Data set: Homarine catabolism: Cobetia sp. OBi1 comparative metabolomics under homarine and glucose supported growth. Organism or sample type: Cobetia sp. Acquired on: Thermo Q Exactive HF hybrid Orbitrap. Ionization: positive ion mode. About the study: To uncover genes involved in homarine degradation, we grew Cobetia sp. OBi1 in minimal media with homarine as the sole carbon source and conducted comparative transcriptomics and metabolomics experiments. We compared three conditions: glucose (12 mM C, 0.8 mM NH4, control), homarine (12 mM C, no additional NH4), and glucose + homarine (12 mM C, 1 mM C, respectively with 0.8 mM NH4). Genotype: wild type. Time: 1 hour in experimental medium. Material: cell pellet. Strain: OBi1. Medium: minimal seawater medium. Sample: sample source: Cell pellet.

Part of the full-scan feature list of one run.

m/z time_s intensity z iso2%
276.108 778 1.6e4 - -
248.125 779 1.0e5 1 -
237.016 779 5.3e4 - -
308.075 779 3.5e4 - -
139.039 779 9.0e3 - -
255.027 779 8.5e3 - -
219.006 780 9.7e4 1 -
313.030 780 8.9e4 1 -
273.037 780 8.3e4 - -
270.107 780 3.4e4 - -
335.012 780 2.6e4 - -
140.995 780 1.9e4 - -
351.015 780 1.1e4 - -
412.990 780 9.8e3 - -
292.089 780 7.9e3 - -
313.101 783 5.3e4 - -
391.007 783 2.9e4 - -
140.021 783 1.2e4 - -
151.097 783 9.0e3 - -
278.996 784 1.3e4 - -
469.939 784 1.1e4 - -
303.048 784 1.0e4 - -
202.922 784 8.0e3 - -
247.166 784 7.9e3 - -
335.083 785 1.0e4 - -
144.081 785 9.0e3 - -
78.956 786 3.7e4 - -
168.946 786 1.9e4 - -
85.052 786 1.3e4 - -
120.081 786 1.1e4 - -
112.062 787 6.8e4 - -
272.143 787 2.3e4 - -
178.123 787 1.7e4 - -
156.981 787 1.4e4 - -
106.066 787 1.2e4 - -
240.919 787 1.1e4 - -
299.943 787 9.1e3 - -
136.971 787 8.7e3 - -
329.281 787 8.6e3 - -
162.009 788 8.4e4 - -
